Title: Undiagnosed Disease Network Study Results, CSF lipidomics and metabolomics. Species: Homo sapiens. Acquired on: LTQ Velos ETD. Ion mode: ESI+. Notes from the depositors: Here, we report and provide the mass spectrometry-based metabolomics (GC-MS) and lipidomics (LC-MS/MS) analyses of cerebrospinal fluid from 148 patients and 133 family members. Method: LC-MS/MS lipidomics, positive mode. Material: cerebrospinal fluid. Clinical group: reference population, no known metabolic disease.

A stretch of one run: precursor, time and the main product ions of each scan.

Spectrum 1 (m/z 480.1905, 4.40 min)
{"mz": [179.0466, 407.1017, 463.1640, 480.1960, 180.0404, 423.1328, 351.0394, 424.1326, 275.0079, 180.0496, 149.0362, 245.0931, 369.1805, 177.0326], "ab": [100.0, 97.7, 89.3, 15.1, 14.9, 14.6, 14.4, 11.5, 7.6, 7.6, 4.1, 2.8, 1.5, 1.3]}

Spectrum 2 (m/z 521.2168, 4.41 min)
{"mz": [502.6651, 237.2435, 376.9490, 503.4388, 461.0551, 476.8820, 464.2856, 273.7681, 443.4245, 331.0801, 211.2103, 407.3989, 197.0083, 452.1051], "ab": [100.0, 68.9, 64.1, 54.0, 42.0, 39.2, 35.0, 33.0, 31.3, 30.7, 27.8, 25.3, 25.0, 24.5]}

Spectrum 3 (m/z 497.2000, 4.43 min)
{"mz": [441.1334, 440.1315, 497.1963, 195.0417, 370.1856, 371.1880, 196.0449, 314.1234, 181.0259, 197.0460, 315.1257, 369.1823, 313.1198, 439.1281], "ab": [100.0, 97.3, 81.7, 79.7, 62.1, 48.4, 39.4, 32.2, 26.6, 25.9, 20.1, 19.8, 19.5, 18.9]}

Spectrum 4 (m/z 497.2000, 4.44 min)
{"mz": [440.1910, 441.0478, 439.3310, 370.1612, 371.1774, 195.0328, 369.1778, 441.6899, 196.0367, 314.1219, 197.0368], "ab": [100.0, 73.4, 26.2, 9.4, 5.5, 3.8, 2.2, 1.9, 1.8, 1.4, 1.0]}

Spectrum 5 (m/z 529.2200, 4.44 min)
{"mz": [403.2142, 127.0153, 227.0678, 228.0710, 229.0723, 245.0935, 402.2116, 246.0967, 401.2084, 247.0987, 189.0309, 129.0196, 197.0572, 241.0622], "ab": [100.0, 89.5, 86.2, 47.1, 44.6, 39.1, 29.2, 28.9, 26.8, 24.7, 21.6, 17.4, 16.7, 16.7]}

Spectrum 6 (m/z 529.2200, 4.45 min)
{"mz": [403.1484, 402.1945, 227.0259, 401.1949, 228.0121, 229.0270, 126.9899, 473.1005, 472.0920, 197.0214, 373.2352, 372.1384, 245.0610, 198.0863], "ab": [100.0, 76.4, 46.5, 32.3, 26.2, 19.5, 7.5, 6.5, 5.4, 3.4, 2.8, 2.7, 2.0, 1.7]}

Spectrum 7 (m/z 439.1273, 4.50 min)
{"mz": [194.9996, 313.0655, 382.9780, 283.0956, 165.0704, 259.1577, 245.1109, 179.0391, 313.7372, 209.0372, 326.9483, 297.0954, 408.9985], "ab": [100.0, 78.0, 38.4, 7.0, 3.9, 2.3, 2.3, 2.0, 1.8, 1.5, 1.4, 1.2, 1.1]}

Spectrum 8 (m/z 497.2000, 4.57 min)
{"mz": [441.1331, 440.1313, 497.1962, 195.0416, 370.1854, 371.1879, 196.0449, 314.1232, 197.0460, 181.0258, 315.1255, 313.1194, 369.1821, 439.1285], "ab": [100.0, 83.2, 77.9, 77.1, 52.8, 46.5, 35.6, 28.9, 26.5, 22.1, 18.4, 16.8, 16.4, 14.1]}

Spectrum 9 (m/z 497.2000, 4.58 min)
{"mz": [440.1946, 441.0629, 439.3335, 370.1655, 371.1405, 195.0145, 369.1881, 196.0407, 197.0451, 314.1086], "ab": [100.0, 91.0, 25.6, 9.4, 5.9, 4.1, 2.8, 1.9, 1.3, 1.2]}

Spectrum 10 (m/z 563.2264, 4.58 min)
{"mz": [495.1904, 439.1279, 195.0416, 369.1819, 313.1197, 181.0262, 245.0937, 179.0462, 165.0311, 283.1091, 383.0650, 546.1202, 209.0559, 521.1202], "ab": [100.0, 74.0, 33.7, 19.0, 6.7, 2.7, 2.3, 2.0, 2.0, 2.0, 1.9, 1.7, 1.7, 1.3]}

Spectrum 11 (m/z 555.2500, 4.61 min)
{"mz": [496.2236, 497.1974, 495.2555, 429.1685, 255.1015, 537.2733, 498.1255, 527.2908, 538.5922, 526.2653, 506.1623], "ab": [100.0, 90.9, 29.8, 6.9, 6.3, 3.5, 3.0, 2.3, 1.5, 1.2, 1.0]}

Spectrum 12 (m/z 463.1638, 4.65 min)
{"mz": [463.1683, 407.0583, 274.9715, 351.0380, 189.0370, 253.1213, 245.0830, 408.1015, 147.1617, 313.3000, 309.1217, 405.2405], "ab": [100.0, 52.6, 19.3, 8.4, 2.7, 2.6, 2.3, 1.5, 0.7, 0.7, 0.6, 0.5]}

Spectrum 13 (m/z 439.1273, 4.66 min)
{"mz": [194.9694, 383.0169, 313.0764, 165.0838, 259.0788, 327.1381, 283.0371, 245.0886, 297.1553], "ab": [100.0, 33.4, 24.5, 3.7, 2.2, 1.9, 1.8, 1.5, 1.3]}

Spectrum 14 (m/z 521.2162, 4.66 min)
{"mz": [439.1165, 303.1640, 296.2088, 127.1174, 362.3202, 201.9819, 198.8678, 121.1007, 352.2907, 156.0619, 159.8777, 286.9461], "ab": [100.0, 68.2, 61.9, 61.3, 60.3, 60.2, 59.2, 57.4, 56.0, 52.6, 52.4, 49.1]}

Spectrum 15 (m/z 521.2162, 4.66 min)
{"mz": [461.2009, 485.2082, 303.3758, 502.5627, 503.3388, 463.2016, 453.1812, 504.2970, 479.1990, 465.1130, 464.1382, 489.2624, 477.0513, 428.8719], "ab": [100.0, 81.2, 71.8, 70.1, 66.8, 55.3, 55.0, 46.8, 42.3, 41.3, 35.7, 33.2, 26.5, 22.6]}

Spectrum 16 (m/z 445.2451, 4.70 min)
{"mz": [427.2455, 429.0935, 319.2917, 384.9525, 382.2932, 387.1123, 413.1144, 428.1638, 381.2202, 389.0721, 305.1732, 403.1249, 386.3179, 375.1288], "ab": [100.0, 78.5, 27.8, 24.0, 21.8, 19.0, 17.9, 16.8, 15.2, 10.5, 9.6, 8.9, 8.8, 7.0]}

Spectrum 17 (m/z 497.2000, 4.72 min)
{"mz": [195.0417, 441.1335, 196.0450, 497.1965, 197.0461, 440.1315, 165.0310, 245.0938, 371.1877, 439.1259, 246.0967, 247.0988, 370.1851, 385.0709], "ab": [100.0, 78.9, 50.9, 42.2, 42.0, 35.8, 12.5, 6.7, 5.8, 5.5, 5.4, 4.6, 4.3, 4.1]}

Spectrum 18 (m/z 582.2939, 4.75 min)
{"mz": [495.1147, 503.3778, 565.1796, 523.1860, 522.2712, 563.9746, 525.0607, 488.7340, 524.1660, 485.1511, 509.1764, 311.3078, 570.2335, 545.9380], "ab": [100.0, 39.7, 39.3, 38.2, 33.6, 32.4, 29.9, 28.9, 21.7, 19.4, 17.8, 16.3, 15.4, 13.6]}

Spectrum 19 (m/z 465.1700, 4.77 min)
{"mz": [465.1703, 275.0082, 276.0117, 408.1057, 148.1204, 147.1170, 277.0128, 352.0429, 246.0972, 189.0311, 163.0156, 245.0939, 351.0405, 407.1017], "ab": [100.0, 75.7, 36.9, 13.8, 13.6, 12.2, 8.0, 7.1, 6.6, 5.8, 5.3, 5.3, 4.2, 3.2]}

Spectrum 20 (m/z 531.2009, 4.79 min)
{"mz": [471.1676, 513.3621, 473.1539, 503.2118, 472.2284, 463.2846, 487.0919, 512.7192, 495.0928, 499.2358, 488.4667, 522.6087, 514.3318, 455.0608], "ab": [100.0, 60.5, 36.5, 29.6, 29.6, 29.2, 25.0, 23.8, 20.9, 20.7, 18.7, 18.7, 14.6, 13.5]}

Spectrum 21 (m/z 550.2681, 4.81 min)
{"mz": [532.2590, 489.9715, 533.1683, 492.2551, 531.5459, 490.9737, 494.3238, 237.2019, 514.1384, 541.1475, 542.0391, 469.2378, 505.3322, 486.7546], "ab": [100.0, 78.4, 76.4, 68.0, 55.3, 50.1, 50.0, 39.4, 33.1, 31.2, 24.0, 21.8, 19.9, 19.7]}

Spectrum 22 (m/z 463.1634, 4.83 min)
{"mz": [407.0813, 274.9846, 351.0099, 253.0505, 245.1272, 189.0508, 147.1317, 408.1889, 313.1107, 352.0512], "ab": [100.0, 61.0, 29.2, 10.1, 8.6, 6.6, 5.6, 3.3, 2.8, 2.0]}

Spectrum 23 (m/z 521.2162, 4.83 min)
{"mz": [504.1360, 503.0571, 303.2466, 505.2849, 498.2322, 415.1938, 426.2463, 477.0353, 439.1794, 442.9471, 462.1706, 459.0805, 193.1235, 461.2375], "ab": [100.0, 73.4, 47.3, 40.9, 37.4, 37.1, 36.0, 34.7, 33.9, 33.7, 33.0, 30.9, 22.2, 18.4]}

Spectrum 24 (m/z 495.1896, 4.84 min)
{"mz": [195.0415, 439.1278, 495.1900, 369.1837, 165.0309, 245.0936, 313.1195, 181.0258, 193.0622, 127.0153, 211.0728, 189.0310, 383.0654, 283.1089], "ab": [100.0, 65.1, 31.1, 17.8, 11.0, 9.6, 9.2, 5.5, 4.9, 4.8, 4.6, 4.5, 4.0, 3.1]}

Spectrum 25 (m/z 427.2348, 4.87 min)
{"mz": [315.2856, 185.0543, 410.2575, 269.2651, 409.2841, 297.1595, 203.1956, 367.2487, 391.2538, 320.7379, 386.0516, 366.2335, 369.3665, 287.2989], "ab": [100.0, 65.3, 63.1, 41.6, 38.0, 22.2, 21.6, 20.9, 19.6, 14.1, 14.1, 11.6, 11.5, 9.6]}

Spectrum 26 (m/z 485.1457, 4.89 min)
{"mz": [425.0833, 467.2314, 427.2694, 429.0361, 476.8960, 468.1589, 424.1711, 426.2530, 466.3059, 359.1955, 448.9986, 442.2112, 357.1069, 475.8663], "ab": [100.0, 83.2, 72.8, 59.4, 57.4, 44.3, 39.2, 35.2, 33.7, 26.5, 25.2, 18.1, 17.3, 16.6]}

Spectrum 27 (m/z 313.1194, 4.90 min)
{"mz": [257.0508, 83.0533, 175.0066, 295.1729, 227.0961, 253.0207, 283.1266, 239.1749, 231.0833, 138.1721, 281.2274, 294.1617, 277.2351, 243.1003], "ab": [100.0, 63.6, 28.1, 10.9, 8.3, 4.4, 3.2, 3.2, 3.1, 2.6, 2.6, 2.5, 2.3, 2.0]}

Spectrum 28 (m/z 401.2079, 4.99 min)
{"mz": [245.0294, 188.9957, 241.0438, 301.1444, 345.1160, 383.2267], "ab": [100.0, 28.6, 6.5, 6.2, 5.3, 1.2]}

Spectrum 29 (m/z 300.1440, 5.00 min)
{"mz": [282.1638, 283.2511, 90.0782, 244.2982, 240.9149, 258.2717, 257.2348, 272.2992, 211.0343, 242.1472, 247.3088, 199.0036, 168.0880, 132.0706], "ab": [100.0, 61.9, 56.9, 45.1, 37.2, 27.4, 14.4, 11.8, 11.6, 9.4, 7.0, 7.0, 6.0, 5.7]}

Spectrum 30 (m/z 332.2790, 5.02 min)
{"mz": [315.1304, 191.1627, 314.1805, 297.1858, 272.2143, 274.9951, 287.1761, 296.3159, 305.1005, 288.7050, 302.2885, 274.0825, 293.9432, 99.0417], "ab": [100.0, 79.1, 77.2, 65.1, 49.7, 30.7, 27.3, 18.8, 16.8, 16.1, 15.4, 14.2, 12.5, 11.7]}
